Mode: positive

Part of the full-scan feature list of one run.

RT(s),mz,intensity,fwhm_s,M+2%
724,380.331,3.8e1,6,-
725,401.290,6.5e1,5,-
725,143.960,3.2e1,23,-
725,366.328,2.2e1,4,-
726,115.966,2.6e1,7,-
726,424.367,1.9e1,6,-
727,436.285,4.1e1,5,-
728,158.965,4.2e1,7,-
729,278.185,2.4e1,3,-
729,371.281,2.0e1,5,-
730,139.992,4.9e1,5,-
730,337.276,2.6e1,3,-
731,158.961,3.8e1,5,-
731,275.631,1.9e1,3,-
731,597.299,4.7e1,10,-
732,113.966,2.9e1,5,-
732,619.284,2.8e1,6,-
732,141.988,2.1e1,5,-
732,598.281,3.2e1,6,-
732,297.140,2.2e1,4,-
732,513.306,2.1e1,6,-
733,480.311,6.6e1,7,-
734,113.015,2.0e1,23,-
735,337.275,4.2e1,4,-
735,539.313,2.2e1,5,-
736,415.227,4.2e1,10,-
736,544.343,2.3e1,7,-
736,261.221,2.1e1,12,-
737,277.219,4.8e1,4,-
737,141.959,2.9e1,7,-
737,115.966,2.4e1,11,-
738,182.972,2.9e1,7,-
738,140.993,2.0e1,6,-
739,433.235,4.1e1,12,-
739,455.216,2.2e1,6,-
740,113.964,3.7e1,12,-
741,184.985,3.8e1,13,-
743,321.192,2.1e1,4,-
744,186.956,2.0e1,6,-
745,703.402,3.6e1,5,-
745,182.972,2.4e1,3,-
745,336.258,2.0e1,6,-
746,158.964,3.2e1,7,-
748,140.997,2.4e1,10,-
750,539.316,4.8e1,7,-
751,263.241,3.6e1,5,-
751,540.326,2.3e1,4,-
751,355.291,2.2e1,8,-
752,115.964,3.0e1,15,-
753,544.339,3.3e1,7,-
753,112.517,2.3e1,23,-
754,340.356,4.3e1,8,-
754,158.964,3.6e1,7,-
755,149.026,5.6e1,7,-
757,301.143,3.7e1,6,-
761,113.965,3.2e1,22,-
761,140.994,2.7e1,6,-
762,546.325,5.6e1,7,-
762,111.520,4.2e1,40,-
762,143.961,3.8e1,29,-
762,182.967,2.4e1,5,-
763,158.965,3.7e1,6,-
763,546.315,5.9e1,7,-
763,184.988,4.0e1,25,-
764,580.322,3.1e1,6,-
764,110.018,2.7e1,40,-
764,547.336,2.4e1,7,-
764,186.983,2.1e1,6,-
765,243.888,1.9e1,12,-
766,140.998,2.5e1,6,-
766,622.374,5.4e1,5,-
766,184.985,4.5e1,36,-
766,303.687,2.0e1,7,-
767,588.363,7.7e1,5,-
767,113.015,2.8e1,10,-
768,186.973,3.0e1,5,-
769,182.970,3.2e1,5,-
769,115.969,2.5e1,5,-
770,143.958,3.1e1,8,-
771,184.988,3.7e1,4,-
772,115.966,2.6e1,11,-
773,158.964,3.6e1,5,-
773,489.266,3.1e1,4,-
773,529.251,2.0e1,5,-
775,143.965,3.9e1,3,-
775,471.246,3.0e1,12,-
775,491.276,5.5e1,10,-
777,532.263,2.9e1,5,-
777,563.211,2.5e1,5,-
777,567.196,2.2e1,5,-
777,140.994,2.7e1,6,-
778,113.013,2.1e1,4,-
779,497.309,5.3e1,8,-
779,340.360,4.6e1,16,-
779,580.326,4.5e1,7,-
779,565.201,4.0e1,10,-
779,473.266,5.0e1,10,-
779,158.962,2.9e1,9,-
780,334.307,2.7e1,7,-
780,689.418,2.7e1,4,-
780,742.478,6.0e1,9,-
780,503.279,3.4e1,7,-
781,335.260,8.3e1,8,-
781,622.368,3.8e1,5,-
781,533.405,3.3e1,7,-
781,855.497,3.0e1,5,-
781,720.362,2.1e1,7,-
781,828.445,2.0e1,5,-
781,588.364,6.1e1,5,-
781,901.479,3.8e1,3,-
781,749.429,3.2e1,7,-
781,926.425,3.0e1,4,-
781,929.438,2.1e1,5,-
782,466.216,7.5e1,6,-
782,271.084,4.8e1,6,-
782,812.462,3.8e1,21,-
782,829.444,3.1e1,5,-
782,693.459,7.5e1,11,16
782,891.563,6.0e1,5,-
783,464.217,3.3e1,8,-
783,903.473,2.6e1,4,-
783,336.257,2.4e1,4,-
783,465.719,6.3e1,11,-
784,897.504,5.4e1,9,-
786,743.480,3.3e1,5,-
786,742.465,5.9e1,7,-
786,165.989,1.9e1,3,-
787,748.433,6.3e1,6,-
787,391.180,2.7e1,3,-
787,447.228,2.2e1,3,-
787,595.302,7.1e1,3,-
787,712.465,6.0e1,5,-
787,901.476,3.2e1,5,-
787,464.213,2.4e1,2,-
788,466.217,6.3e1,4,-
788,112.516,3.0e1,17,-
788,113.963,2.5e1,16,-
788,550.416,6.3e1,4,-
788,335.154,3.7e1,8,-
788,271.190,3.1e1,3,-
789,335.257,4.8e1,4,-
789,354.269,2.4e1,5,-
790,354.276,3.2e1,4,-
792,141.960,2.8e1,3,-
792,340.358,2.0e1,5,-
793,891.489,2.0e1,5,-
793,110.019,2.3e1,19,-
794,184.989,4.6e1,18,-
794,339.287,2.1e1,4,-
795,263.239,6.5e1,10,-
795,140.997,3.6e1,7,-
795,492.171,2.2e1,8,-
795,591.097,2.9e1,6,-
795,419.269,2.7e1,7,-
795,436.262,2.4e1,10,-
795,925.422,2.2e1,6,-
796,491.167,8.5e1,13,-
796,869.496,6.6e1,8,-
796,779.466,2.4e1,5,-
796,264.241,2.0e1,9,-
797,493.167,3.7e1,10,-
797,245.228,2.0e1,10,-
797,182.971,2.5e1,7,-
798,115.966,3.9e1,24,-
798,515.317,2.7e1,4,-
799,263.235,3.8e1,5,-
799,324.289,2.8e1,4,-
799,101.070,2.2e1,10,-
799,145.955,2.0e1,14,-
799,591.102,1.9e1,5,-
800,839.492,2.3e1,5,-
801,338.275,5.4e1,3,-
802,779.452,2.9e1,8,-
802,113.963,1.9e1,8,-
803,165.989,2.2e1,8,-
803,335.262,2.0e1,5,-
804,112.518,2.7e1,8,-
805,336.319,2.8e1,3,-
806,491.168,2.4e1,5,-
806,158.966,2.7e1,18,-
806,263.244,2.5e1,4,-
806,141.957,2.5e1,7,-
807,141.988,2.4e1,5,-
809,524.367,2.7e1,6,-
809,531.260,3.9e1,5,-
809,457.233,3.4e1,6,-
810,484.279,3.4e1,4,-
810,527.239,3.0e1,6,-
810,143.960,3.6e1,18,-
810,291.609,2.6e1,4,-
810,474.260,2.0e1,4,-
811,491.279,6.6e1,13,-
811,464.205,3.4e1,8,-
811,847.507,2.2e1,4,-
812,529.385,8.4e1,9,-
812,578.199,4.7e1,3,-
812,467.267,3.4e1,4,-
813,1021.461,8.3e1,3,-
813,747.431,2.6e1,6,-
813,580.223,2.3e1,7,-
813,141.989,2.2e1,7,-
813,473.269,5.6e1,7,-
813,336.326,3.6e1,5,-
813,531.273,3.2e1,3,-
813,270.597,2.5e1,4,-
814,290.609,7.7e1,16,-
814,888.527,6.5e1,7,-
814,947.528,5.9e1,5,-
814,537.190,5.8e1,16,-
814,512.224,3.7e1,6,-
814,599.406,3.4e1,6,-
814,633.423,3.1e1,4,-
814,992.552,2.4e1,6,-
814,973.447,2.1e1,7,-
814,435.252,2.1e1,4,-
814,1023.463,5.8e1,6,-
814,1019.468,4.1e1,9,-
814,895.483,3.8e1,9,-
814,300.978,3.0e1,10,-
814,616.408,2.2e1,3,-
815,711.206,7.3e1,7,-
815,713.209,3.7e1,11,-
815,745.420,3.2e1,4,-
815,1503.718,2.7e1,10,-
815,705.842,2.4e1,4,-
815,543.189,2.2e1,4,-
815,547.393,2.1e1,8,-
815,186.978,2.0e1,8,-
815,706.833,1.9e1,4,-
815,863.471,2.3e1,8,-
816,540.192,8.6e1,16,-
816,1022.458,5.3e1,7,-
816,607.171,2.0e1,4,-
816,781.321,2.3e1,11,-
817,967.537,6.2e1,7,-
817,1024.455,3.9e1,7,-
817,991.553,3.5e1,8,-
817,989.511,3.2e1,8,-
817,1018.445,2.3e1,4,-
817,271.096,5.1e1,12,-
817,542.188,3.5e1,16,-
817,536.190,3.4e1,7,-
817,538.185,3.3e1,7,-
817,512.723,2.4e1,9,-
818,539.689,1.9e1,8,-
818,639.120,4.3e1,6,-
819,534.282,3.9e1,6,-
819,300.983,2.9e1,5,-
819,270.600,2.8e1,6,-
819,917.515,6.6e1,16,-
819,578.203,4.2e1,4,-
820,917.531,5.7e1,6,-
820,186.980,2.8e1,18,-
820,580.213,2.3e1,8,-
821,685.120,2.1e1,16,-
821,182.966,2.8e1,5,-
822,338.283,3.1e1,5,-
822,435.254,2.8e1,8,-
822,270.596,1.9e1,3,-
823,333.137,2.0e1,4,-
823,263.234,4.1e1,8,-
824,141.985,3.7e1,11,-
824,319.297,2.1e1,6,-
824,333.141,2.1e1,6,-
824,376.323,3.0e1,8,-
825,607.258,5.8e1,5,-
825,457.234,4.6e1,17,-
825,747.418,4.8e1,4,-
825,691.411,3.6e1,14,-
825,599.416,2.1e1,4,-
826,545.385,5.9e1,6,-
827,563.389,2.7e1,8,-
827,742.474,2.2e1,4,-
827,781.379,2.0e1,7,-
827,747.431,5.6e1,6,29
827,546.368,2.5e1,5,-
828,546.381,4.3e1,6,-
828,243.887,3.7e1,10,-
828,115.967,2.5e1,8,-
829,600.408,2.2e1,6,-
829,142.990,2.1e1,7,-
829,263.239,4.3e1,11,-
829,280.262,2.7e1,5,-
829,599.403,2.3e1,4,-
831,517.386,2.6e1,6,-
831,113.015,3.5e1,59,-
832,182.970,3.3e1,8,-
833,491.171,2.2e1,10,-
834,243.889,3.5e1,2,-
837,617.415,3.0e1,3,-
837,241.884,1.9e1,5,-
838,184.987,6.9e1,24,-
838,115.963,2.6e1,4,-
838,508.341,2.0e1,3,-
839,142.996,2.0e1,4,-
839,616.416,2.8e1,5,-
839,142.991,2.1e1,6,-
840,633.412,6.1e1,5,-
840,617.425,5.6e1,4,-
840,243.885,4.1e1,4,-
840,615.404,4.1e1,5,-
840,145.957,2.6e1,14,-
840,435.269,2.0e1,4,-
841,600.421,4.9e1,6,-
841,186.985,3.2e1,3,-
841,182.965,3.4e1,9,-
841,839.505,2.5e1,10,-
841,601.415,2.4e1,3,-
841,245.885,2.2e1,10,-
843,143.961,6.2e1,17,-
843,457.234,3.0e1,15,-
843,113.013,2.8e1,4,-
843,186.982,2.5e1,6,-
844,491.166,2.2e1,3,-
844,411.198,1.9e1,3,-
844,165.993,2.5e1,8,-
845,355.286,6.5e1,4,-
846,140.996,4.3e1,50,-
848,235.173,3.2e1,6,-
848,353.323,3.6e1,5,-
848,435.076,2.7e1,3,-
848,309.100,2.5e1,5,-
848,225.047,2.4e1,2,-
849,332.149,3.9e1,5,-
849,616.418,3.8e1,5,-
849,618.420,2.7e1,5,-
849,123.116,2.1e1,5,-
849,610.365,5.2e1,4,-
850,333.152,6.2e1,3,-
850,243.210,3.5e1,5,-
850,109.101,2.4e1,6,-
850,320.258,2.2e1,5,-
850,209.156,2.1e1,3,-
850,223.988,2.5e1,6,-
851,1045.614,8.0e1,2,-
851,1048.621,3.0e1,4,-
852,273.079,5.7e1,3,-
852,617.416,5.1e1,5,-
852,223.993,2.1e1,9,-
852,383.195,2.7e1,7,-
852,182.964,2.6e1,7,-
852,847.299,2.0e1,5,-
853,806.396,7.2e1,4,-
853,691.407,6.3e1,4,-
853,764.390,5.9e1,9,-
853,731.456,3.6e1,7,-
853,725.407,3.5e1,5,-
853,272.085,2.6e1,6,-
853,871.310,2.1e1,6,-
853,627.349,7.7e1,5,-
853,811.524,4.6e1,6,-
853,717.423,4.4e1,6,-
853,831.297,4.4e1,8,-
853,425.286,4.3e1,3,-
853,505.354,3.7e1,6,-
853,817.390,3.7e1,5,-
853,1449.875,2.5e1,3,-
853,849.302,2.2e1,5,-
854,768.385,8.9e1,7,-
854,730.482,7.9e1,4,-
854,765.391,5.3e1,9,-
854,867.319,5.3e1,7,67
854,465.318,4.6e1,4,-
854,513.393,4.6e1,8,-
854,386.195,3.8e1,5,-
854,849.320,3.2e1,6,-
854,801.436,3.1e1,6,-
854,661.339,3.0e1,5,-
854,692.420,2.9e1,4,-
854,587.342,2.8e1,6,-
854,1450.899,2.8e1,5,-
854,767.888,2.7e1,3,-
854,489.353,2.6e1,5,-
854,569.340,2.6e1,7,-
854,736.166,2.2e1,6,-
854,627.338,6.7e1,5,-
854,487.341,4.2e1,6,-
854,832.312,3.0e1,5,-
855,817.367,3.3e1,5,-
855,269.179,2.4e1,6,-
855,695.452,2.7e1,6,-
856,352.319,3.5e1,5,-
856,766.377,2.7e1,3,-
856,771.379,2.7e1,4,-
856,145.958,2.3e1,6,-
856,507.170,2.0e1,8,-
856,571.246,1.9e1,3,-
856,649.393,4.5e1,5,-
856,399.251,2.1e1,5,-
857,816.388,4.4e1,2,-
857,254.086,3.8e1,6,-
857,269.174,3.5e1,4,-
857,253.178,2.8e1,4,-
857,717.408,2.1e1,5,-
857,355.283,8.0e1,5,-
857,353.270,6.9e1,8,-
857,561.332,4.8e1,4,-
857,272.195,3.2e1,5,-
857,660.448,3.0e1,4,-
857,657.417,2.9e1,4,-
